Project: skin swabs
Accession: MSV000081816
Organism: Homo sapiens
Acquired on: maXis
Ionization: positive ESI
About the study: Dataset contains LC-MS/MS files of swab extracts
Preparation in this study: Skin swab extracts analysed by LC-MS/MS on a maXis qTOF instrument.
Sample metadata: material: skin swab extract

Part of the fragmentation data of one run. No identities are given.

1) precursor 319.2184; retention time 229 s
95.072=37%, 144.044=31%, 179.146=29%, 187.159=22%, 188.113=33%, 200.158=34%, 237.116=22%, 241.152=22%, 256.202=36%, 275.233=23%, 276.166=30%, 283.087=27%, 317.133=21%, 319.221=100%

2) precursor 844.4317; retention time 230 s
134.087=17%, 183.123=19%, 193.047=100%, 194.053=15%, 221.156=18%, 237.076=81%, 423.069=13%, 464.261=18%, 695.274=13%, 798.953=13%, 827.421=17%, 828.449=15%, 842.340=14%, 842.443=28%

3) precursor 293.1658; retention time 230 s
139.083=9%, 141.068=8%, 147.076=6%, 157.101=5%, 167.107=6%, 229.158=21%, 239.132=7%, 245.002=5%, 247.137=5%, 247.167=100%, 248.172=17%, 249.176=5%, 251.180=8%, 275.173=9%

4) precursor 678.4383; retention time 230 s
133.084=100%, 147.103=59%, 215.123=45%, 228.125=42%, 233.136=68%, 233.155=41%, 275.061=57%, 305.963=61%, 420.261=49%, 439.276=40%, 474.150=67%, 507.232=73%, 554.285=41%, 675.709=70%

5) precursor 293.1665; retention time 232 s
95.084=9%, 153.166=11%, 165.128=18%, 166.133=9%, 171.115=11%, 191.114=12%, 201.194=15%, 203.090=30%, 232.183=9%, 247.167=100%, 247.206=11%, 248.179=11%, 276.127=10%, 293.169=27%

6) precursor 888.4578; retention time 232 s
133.085=21%, 193.051=40%, 237.072=100%, 256.159=22%, 281.095=39%, 399.128=20%, 458.209=22%, 478.938=23%, 554.699=21%, 596.907=29%, 801.879=51%, 849.796=26%, 871.474=22%, 880.820=31%

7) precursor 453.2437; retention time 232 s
147.096=15%, 193.048=100%, 208.099=15%, 237.075=48%, 281.095=27%, 330.168=15%, 339.214=15%, 343.231=15%, 351.164=18%, 390.158=17%, 427.226=26%, 433.267=16%, 445.246=18%, 447.136=14%

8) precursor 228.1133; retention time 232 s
98.982=76%, 109.066=100%, 158.967=71%

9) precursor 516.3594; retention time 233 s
99.049=25%, 103.075=57%, 103.087=32%, 109.062=38%, 145.126=33%, 147.098=46%, 148.105=26%, 191.127=29%, 205.151=33%, 341.788=26%, 361.205=26%, 452.234=26%, 499.295=26%, 499.347=100%

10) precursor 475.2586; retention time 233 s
89.060=11%, 103.036=6%, 117.089=8%, 149.026=8%, 193.050=100%, 194.051=8%, 199.128=6%, 237.076=20%, 238.080=9%, 394.190=6%, 456.320=9%, 458.299=7%, 466.764=21%, 467.771=6%

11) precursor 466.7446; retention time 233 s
87.045=13%, 89.062=12%, 89.092=16%, 133.084=42%, 177.106=32%, 193.051=100%, 194.051=22%, 207.124=13%, 237.073=62%, 308.082=13%, 372.180=12%, 378.725=12%, 403.138=12%, 458.747=17%

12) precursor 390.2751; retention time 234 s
121.042=63%, 123.115=85%, 149.022=57%, 201.850=54%, 203.101=58%, 211.178=63%, 245.141=67%, 284.146=100%, 285.258=64%, 349.108=64%, 353.075=67%, 354.270=72%, 356.271=58%, 372.269=53%

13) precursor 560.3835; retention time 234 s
103.038=46%, 103.073=74%, 133.089=55%, 147.104=51%, 155.099=43%, 177.110=100%, 219.155=48%, 249.175=55%, 265.165=80%, 307.215=47%, 445.289=41%, 449.757=40%, 543.081=41%, 543.374=97%

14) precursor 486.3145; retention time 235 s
101.061=59%, 133.090=45%, 133.116=42%, 149.033=33%, 174.073=41%, 175.070=40%, 193.047=100%, 206.138=35%, 235.120=42%, 237.076=58%, 263.145=46%, 384.181=51%, 469.296=65%, 486.318=87%

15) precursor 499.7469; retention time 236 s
111.039=17%, 133.093=25%, 149.021=25%, 161.127=17%, 193.046=100%, 194.057=14%, 237.042=17%, 237.073=52%, 265.104=14%, 310.193=15%, 339.170=14%, 435.736=19%, 457.750=21%, 497.241=25%

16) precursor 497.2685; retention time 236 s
110.041=37%, 149.023=64%, 150.027=35%, 174.074=51%, 185.038=32%, 193.048=100%, 221.140=93%, 237.082=47%, 464.194=36%, 482.751=44%, 488.767=33%, 489.765=36%, 491.248=44%, 494.221=32%

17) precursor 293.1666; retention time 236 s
107.071=9%, 109.100=13%, 142.026=9%, 159.112=14%, 171.119=14%, 173.095=11%, 202.171=11%, 211.126=9%, 215.010=10%, 247.170=100%, 248.175=14%, 263.086=11%, 273.998=13%, 291.167=9%

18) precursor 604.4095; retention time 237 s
103.039=24%, 133.086=100%, 147.099=32%, 168.099=28%, 205.141=27%, 232.121=22%, 235.117=28%, 242.192=22%, 263.801=29%, 264.150=21%, 365.268=22%, 487.786=27%, 559.369=22%, 587.404=32%

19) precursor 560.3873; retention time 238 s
87.050=51%, 103.080=37%, 131.064=31%, 133.084=31%, 192.134=41%, 203.173=32%, 219.172=37%, 234.072=33%, 247.929=36%, 249.169=100%, 325.123=33%, 349.173=45%, 532.963=32%, 558.378=31%

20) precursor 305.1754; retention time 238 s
157.087=30%, 173.113=37%, 194.950=6%, 202.042=34%, 222.924=23%, 225.043=22%, 245.157=100%, 246.156=33%, 247.163=13%, 259.125=29%, 269.110=19%, 275.137=23%, 289.180=24%

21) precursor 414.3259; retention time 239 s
134.090=83%, 137.057=70%, 165.095=86%, 187.104=99%, 195.118=86%, 197.120=73%, 224.054=61%, 228.116=89%, 293.192=74%, 301.201=73%, 357.160=100%, 359.146=90%, 371.028=99%, 412.146=64%

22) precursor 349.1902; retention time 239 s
115.042=36%, 163.075=28%, 180.944=42%, 222.879=24%, 271.176=30%, 285.174=29%, 302.207=25%, 303.194=35%, 306.249=27%, 311.150=26%, 329.188=25%, 331.191=100%, 331.240=26%, 333.216=52%

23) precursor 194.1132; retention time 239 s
112.996=13%, 135.047=16%, 137.093=14%, 139.005=23%, 148.968=13%, 174.953=100%, 194.117=97%

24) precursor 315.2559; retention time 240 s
212.200=100%, 213.203=15%

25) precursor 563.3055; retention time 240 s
133.083=18%, 146.098=18%, 193.049=100%, 194.053=34%, 222.145=18%, 237.075=69%, 255.091=19%, 281.100=27%, 369.144=19%, 554.805=36%, 555.311=23%, 557.303=32%, 560.403=28%, 563.312=26%

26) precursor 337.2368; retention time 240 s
99.062=51%, 126.054=46%, 162.098=39%, 173.136=46%, 174.964=37%, 207.134=37%, 212.202=83%, 213.126=40%, 234.178=43%, 256.177=39%, 271.206=48%, 279.240=100%, 294.142=35%, 335.705=40%

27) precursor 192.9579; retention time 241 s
135.044=100%, 174.952=87%

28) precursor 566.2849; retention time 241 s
149.024=13%, 155.096=15%, 177.112=25%, 193.050=100%, 194.051=14%, 210.118=12%, 221.147=14%, 232.143=12%, 237.077=63%, 239.085=15%, 281.105=13%, 325.128=12%, 369.158=14%, 563.333=18%

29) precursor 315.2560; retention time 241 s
212.200=100%, 213.202=15%

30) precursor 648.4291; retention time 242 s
133.086=93%, 145.049=82%, 147.101=100%, 154.134=44%, 240.134=47%, 263.184=42%, 393.013=42%, 567.808=41%, 588.001=45%, 613.326=59%, 630.304=47%, 645.879=65%, 646.323=46%, 646.429=44%

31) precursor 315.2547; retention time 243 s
121.066=4%, 149.059=5%, 212.202=100%, 213.196=7%, 256.106=3%, 271.198=2%, 279.145=3%, 280.196=3%, 296.202=2%

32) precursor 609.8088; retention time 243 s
87.042=20%, 89.062=15%, 133.085=34%, 167.055=16%, 193.048=100%, 218.089=15%, 237.078=52%, 281.103=19%, 325.129=24%, 369.164=15%, 394.177=18%, 598.831=22%, 601.817=19%, 607.323=15%

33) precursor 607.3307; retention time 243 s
133.083=17%, 171.067=12%, 176.080=16%, 193.048=100%, 205.135=12%, 221.142=13%, 237.077=45%, 263.080=12%, 284.126=13%, 495.050=13%, 539.783=17%, 567.231=12%, 598.841=25%, 607.322=15%

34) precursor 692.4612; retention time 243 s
101.059=32%, 103.071=42%, 177.111=100%, 191.133=27%, 209.137=27%, 243.150=43%, 365.187=24%, 372.221=23%, 421.260=23%, 422.160=40%, 454.834=23%, 556.967=26%, 607.902=34%, 675.446=25%

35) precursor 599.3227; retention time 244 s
133.083=43%, 155.098=34%, 177.113=38%, 193.050=100%, 199.141=36%, 238.083=26%, 325.127=30%, 326.130=43%, 429.048=27%, 589.807=28%, 596.363=52%, 597.378=26%, 597.448=32%, 597.784=26%

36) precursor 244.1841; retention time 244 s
91.054=4%, 105.072=6%, 121.108=4%, 125.096=4%, 127.080=4%, 163.147=14%, 180.174=11%, 181.169=9%, 198.190=13%, 208.168=8%, 209.176=5%, 226.179=100%, 227.169=8%, 227.186=12%

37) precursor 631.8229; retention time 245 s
89.060=18%, 133.086=28%, 137.061=14%, 193.051=100%, 237.077=52%, 262.115=12%, 278.190=17%, 281.099=15%, 300.923=12%, 307.176=14%, 325.124=18%, 599.278=12%, 620.849=18%, 629.367=22%

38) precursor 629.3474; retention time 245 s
89.058=25%, 117.090=15%, 175.094=19%, 192.906=12%, 193.051=100%, 225.011=12%, 237.074=34%, 281.106=14%, 325.136=22%, 485.302=14%, 489.527=16%, 545.782=16%, 620.844=13%, 621.836=14%

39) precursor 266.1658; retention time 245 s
99.128=100%, 175.130=68%, 231.170=50%, 244.883=77%

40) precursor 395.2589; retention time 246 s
101.061=21%, 118.086=100%, 119.086=17%, 189.104=19%, 231.896=16%, 235.149=22%, 254.141=26%, 258.164=21%, 259.208=20%, 278.190=18%, 326.106=20%, 333.175=21%, 335.229=16%, 393.186=17%

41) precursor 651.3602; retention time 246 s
131.084=21%, 133.086=57%, 177.113=24%, 193.049=100%, 194.060=17%, 199.972=19%, 232.130=23%, 237.074=36%, 262.127=19%, 281.099=41%, 325.132=18%, 634.357=19%, 634.385=18%, 640.376=20%

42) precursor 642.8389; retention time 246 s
130.097=39%, 133.085=46%, 177.109=49%, 193.050=100%, 194.053=38%, 228.121=34%, 237.073=66%, 279.164=44%, 326.133=42%, 416.194=36%, 482.362=34%, 574.923=38%, 640.041=41%, 641.313=44%

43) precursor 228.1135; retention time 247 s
144.915=65%, 149.897=100%, 151.998=92%, 186.827=49%, 186.962=59%, 188.873=43%, 204.966=67%, 224.939=97%

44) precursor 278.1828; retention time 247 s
91.053=13%, 105.070=28%, 117.068=23%, 178.076=10%, 179.084=10%, 191.085=28%, 192.090=13%, 193.099=7%, 202.081=6%, 203.084=10%, 205.099=7%, 218.110=15%, 233.131=100%, 234.134=25%

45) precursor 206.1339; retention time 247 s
125.999=10%, 170.116=7%, 189.088=8%, 189.145=9%, 206.138=100%

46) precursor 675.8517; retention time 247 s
89.060=42%, 133.085=76%, 177.107=28%, 193.049=82%, 199.126=24%, 237.074=100%, 239.075=27%, 295.674=22%, 315.075=23%, 369.153=26%, 441.269=22%, 485.292=23%, 579.133=31%, 673.904=26%

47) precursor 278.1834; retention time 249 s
91.052=20%, 105.068=20%, 117.071=28%, 178.077=12%, 191.087=26%, 203.084=26%, 204.092=12%, 205.098=16%, 207.125=14%, 208.131=13%, 218.107=12%, 233.001=9%, 233.134=100%, 234.133=25%

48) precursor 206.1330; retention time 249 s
96.053=53%, 102.058=64%, 105.068=65%, 159.086=47%, 161.139=49%, 170.109=65%, 187.106=59%, 188.110=100%, 189.126=34%, 202.155=14%

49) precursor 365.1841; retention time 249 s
99.049=38%, 151.076=28%, 153.061=25%, 177.095=27%, 213.128=23%, 228.114=22%, 259.129=37%, 263.113=23%, 287.198=24%, 319.195=23%, 330.215=22%, 331.184=28%, 343.057=23%, 348.222=100%

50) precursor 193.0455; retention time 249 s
123.083=49%, 135.044=55%, 147.077=45%, 149.028=100%, 150.027=42%

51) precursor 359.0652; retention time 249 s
149.017=2%, 155.151=3%, 193.049=100%, 225.049=3%, 284.884=3%, 297.040=3%, 341.063=10%

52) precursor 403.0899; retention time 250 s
140.069=3%, 193.050=100%, 194.053=15%, 237.076=27%, 238.079=4%, 313.069=5%, 341.064=22%, 342.065=11%, 359.078=36%, 360.079=10%, 361.206=3%, 385.091=51%, 386.098=11%, 387.090=4%

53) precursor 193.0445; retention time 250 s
121.028=8%, 132.891=7%, 149.029=14%, 175.111=9%, 193.048=100%

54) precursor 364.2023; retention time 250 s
107.085=17%, 145.066=20%, 179.076=16%, 201.129=16%, 209.142=16%, 271.205=23%, 282.192=19%, 285.180=19%, 316.204=100%, 317.203=20%, 348.212=24%, 349.195=22%, 362.194=16%, 364.204=35%

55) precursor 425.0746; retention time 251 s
85.065=76%, 90.963=65%, 97.064=67%, 133.089=80%, 147.103=82%, 161.115=77%, 191.129=100%, 253.156=75%, 254.145=91%, 275.036=72%, 323.145=82%, 377.194=82%, 409.271=67%, 423.270=83%

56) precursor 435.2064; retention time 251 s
185.097=21%, 224.121=23%, 225.126=28%, 228.119=42%, 253.157=22%, 263.142=28%, 294.149=23%, 311.167=21%, 321.146=34%, 339.160=76%, 357.169=57%, 397.202=59%, 415.215=100%, 416.217=50%

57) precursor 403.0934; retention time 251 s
101.071=5%, 177.110=5%, 193.048=100%, 237.073=27%, 238.078=6%, 303.207=6%, 305.200=5%, 341.066=20%, 342.065=7%, 359.080=21%, 360.086=8%, 385.093=78%, 385.872=5%, 386.096=12%

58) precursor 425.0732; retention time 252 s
98.115=62%, 101.053=82%, 105.034=87%, 201.080=100%, 275.098=63%, 279.186=94%, 282.265=54%, 306.755=60%, 318.142=72%, 325.149=83%, 331.140=48%, 386.174=55%, 387.205=78%, 423.238=62%

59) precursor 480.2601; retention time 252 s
89.059=78%, 101.068=40%, 109.021=34%, 133.093=33%, 177.110=39%, 213.131=38%, 257.175=30%, 269.130=33%, 273.052=34%, 295.684=31%, 339.170=53%, 415.680=34%, 416.217=51%, 435.215=100%

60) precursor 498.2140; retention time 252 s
89.057=35%, 101.095=34%, 110.037=69%, 149.022=38%, 177.112=36%, 193.050=51%, 193.088=31%, 221.141=53%, 237.071=50%, 238.154=37%, 241.093=41%, 457.200=100%, 458.205=34%, 483.323=37%

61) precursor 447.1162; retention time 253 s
133.097=11%, 175.045=10%, 193.048=29%, 194.052=9%, 237.075=71%, 238.076=26%, 341.071=13%, 359.074=15%, 385.094=57%, 386.104=10%, 429.118=100%, 430.122=34%, 430.184=12%, 445.273=9%

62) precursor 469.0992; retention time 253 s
102.067=56%, 144.079=49%, 145.047=33%, 190.123=53%, 228.123=28%, 237.077=28%, 252.824=59%, 256.197=35%, 279.080=31%, 305.148=31%, 369.154=28%, 449.266=46%, 459.316=31%, 467.276=100%

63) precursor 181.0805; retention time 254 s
95.050=11%, 121.027=8%, 139.039=100%, 140.041=5%, 141.959=3%, 157.046=2%, 158.978=3%, 159.968=6%

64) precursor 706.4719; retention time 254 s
103.074=100%, 145.084=65%, 177.118=83%, 221.141=60%, 238.162=84%, 241.132=63%, 417.219=55%, 459.141=75%, 491.001=56%, 505.002=60%, 599.131=93%, 644.004=67%, 667.288=58%, 690.473=55%

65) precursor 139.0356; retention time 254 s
95.049=34%, 121.030=25%, 139.038=100%

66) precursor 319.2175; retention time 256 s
97.061=21%, 151.115=21%, 173.138=18%, 175.147=28%, 199.145=28%, 201.155=24%, 203.177=53%, 227.142=24%, 235.113=20%, 255.209=25%, 273.221=100%, 274.226=39%, 275.103=18%, 301.215=71%

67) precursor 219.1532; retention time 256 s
127.113=40%, 131.073=9%, 142.122=9%, 201.110=10%, 201.153=100%, 201.185=14%

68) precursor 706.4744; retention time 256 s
101.054=81%, 205.142=49%, 225.160=54%, 237.161=55%, 280.088=72%, 283.176=55%, 333.188=49%, 381.209=49%, 482.327=48%, 631.436=53%, 671.166=50%, 695.037=49%, 704.460=100%, 704.661=59%

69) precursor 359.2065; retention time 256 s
147.117=39%, 185.088=35%, 238.220=35%, 273.220=63%, 277.194=37%, 296.054=42%, 299.200=36%, 301.209=44%, 309.078=46%, 315.888=35%, 319.224=100%, 323.194=55%, 323.309=35%, 341.207=93%

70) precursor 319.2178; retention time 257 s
133.102=12%, 135.116=19%, 147.115=15%, 161.138=17%, 167.141=22%, 203.179=74%, 255.212=16%, 273.222=100%, 274.217=13%, 275.206=13%, 277.182=20%, 278.182=17%, 301.218=62%, 302.218=23%

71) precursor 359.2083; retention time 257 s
204.186=22%, 217.157=20%, 247.153=21%, 263.163=19%, 273.215=34%, 274.230=22%, 297.223=19%, 299.163=100%, 317.168=24%, 319.233=45%, 337.212=27%, 341.204=46%, 341.222=50%, 357.204=24%

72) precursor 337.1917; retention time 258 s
109.063=13%, 189.084=12%, 195.100=11%, 231.174=30%, 244.091=9%, 247.133=10%, 274.221=17%, 277.179=100%, 293.213=15%, 295.036=10%, 296.039=12%, 301.167=12%, 317.233=12%, 335.181=13%

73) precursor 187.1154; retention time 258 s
96.977=100%, 133.099=68%, 142.068=55%, 145.933=36%, 163.106=79%, 163.937=44%, 164.121=73%

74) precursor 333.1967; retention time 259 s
163.150=65%, 169.071=96%, 173.133=67%, 195.115=75%, 219.177=100%, 259.209=90%, 269.183=65%, 273.184=69%, 286.186=66%, 289.178=74%, 289.220=74%, 313.181=92%, 315.204=99%, 316.202=72%

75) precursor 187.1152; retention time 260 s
127.092=52%, 143.089=23%, 144.923=35%, 145.103=63%, 147.975=34%, 163.118=100%, 163.952=28%, 169.122=83%, 170.083=51%

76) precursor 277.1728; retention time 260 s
97.066=23%, 105.067=26%, 123.079=30%, 147.082=21%, 162.095=35%, 173.146=28%, 186.102=20%, 218.103=23%, 229.157=49%, 230.994=22%, 231.177=37%, 233.130=36%, 259.172=59%, 275.167=100%

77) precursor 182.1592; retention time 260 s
85.061=10%, 97.970=94%, 98.971=23%, 115.959=27%, 123.079=21%, 136.073=28%, 138.998=26%, 139.036=31%, 141.959=21%, 156.139=48%, 159.962=47%, 165.110=30%, 182.161=100%

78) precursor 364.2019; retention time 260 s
89.061=33%, 162.106=44%, 166.095=30%, 171.115=31%, 209.134=30%, 212.118=32%, 255.175=90%, 263.139=32%, 310.083=34%, 316.205=94%, 329.182=35%, 333.211=48%, 334.211=100%, 346.244=29%

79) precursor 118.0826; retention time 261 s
117.889=12%, 118.087=100%, 118.248=13%

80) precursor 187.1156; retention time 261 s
130.119=56%, 139.146=70%, 145.099=65%, 158.121=54%, 159.101=58%, 163.115=79%, 163.941=100%

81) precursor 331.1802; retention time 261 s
145.065=25%, 155.082=12%, 161.096=10%, 181.104=11%, 201.127=10%, 203.106=100%, 215.106=22%, 216.121=10%, 243.137=10%, 249.137=14%, 254.118=10%, 294.243=11%, 313.176=17%, 315.197=18%

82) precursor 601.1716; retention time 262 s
110.040=76%, 117.091=100%, 133.087=91%, 134.089=64%, 147.069=64%, 193.052=62%, 229.963=58%, 240.150=53%, 315.163=61%, 412.362=60%, 457.209=62%, 557.940=66%, 581.200=53%, 583.633=77%

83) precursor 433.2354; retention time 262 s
105.068=23%, 131.059=40%, 158.960=23%, 226.105=26%, 227.126=45%, 228.120=100%, 249.171=21%, 251.048=22%, 285.174=21%, 286.895=23%, 362.844=22%, 395.158=21%, 397.197=23%, 415.238=40%

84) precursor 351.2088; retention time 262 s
97.988=25%, 121.100=21%, 206.135=24%, 233.124=28%, 259.202=23%, 287.200=100%, 289.215=31%, 297.193=23%, 317.208=43%, 331.192=29%, 331.224=24%, 332.199=30%, 333.176=27%, 349.196=53%

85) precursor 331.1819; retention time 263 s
129.098=15%, 158.073=14%, 189.087=17%, 203.109=100%, 204.106=22%, 209.130=17%, 229.130=22%, 231.139=12%, 287.201=12%, 289.171=16%, 295.170=12%, 296.933=11%, 303.292=21%, 313.180=28%

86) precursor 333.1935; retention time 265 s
105.071=25%, 147.113=30%, 148.118=21%, 173.139=21%, 195.120=26%, 212.030=27%, 229.154=22%, 277.164=21%, 285.188=31%, 289.217=21%, 295.232=39%, 303.191=100%, 315.190=23%, 331.189=24%

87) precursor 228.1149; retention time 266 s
145.934=57%, 151.149=56%, 174.187=70%, 183.049=59%, 186.957=100%, 191.143=56%

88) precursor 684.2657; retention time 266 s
89.061=25%, 102.065=20%, 133.082=22%, 193.058=36%, 223.028=21%, 259.128=18%, 341.065=18%, 353.235=22%, 385.088=88%, 667.274=41%, 668.935=19%, 674.365=33%, 681.434=100%, 682.438=47%

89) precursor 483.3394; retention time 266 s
117.093=100%, 123.115=30%, 150.020=27%, 152.058=34%, 175.128=44%, 193.046=37%, 221.122=23%, 228.112=22%, 262.166=23%, 264.154=26%, 293.087=22%, 341.246=24%, 347.174=21%, 393.122=29%

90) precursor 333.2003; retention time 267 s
150.040=53%, 203.138=67%, 207.101=48%, 222.146=51%, 252.248=59%, 253.093=53%, 257.187=51%, 270.150=44%, 275.175=49%, 283.131=44%, 285.192=100%, 303.193=83%, 304.202=55%, 315.204=53%

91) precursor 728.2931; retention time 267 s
131.072=14%, 133.081=30%, 215.116=12%, 325.139=13%, 375.202=15%, 385.089=100%, 386.093=23%, 429.121=12%, 438.253=13%, 473.133=12%, 491.211=12%, 518.160=12%, 725.467=23%, 726.480=43%
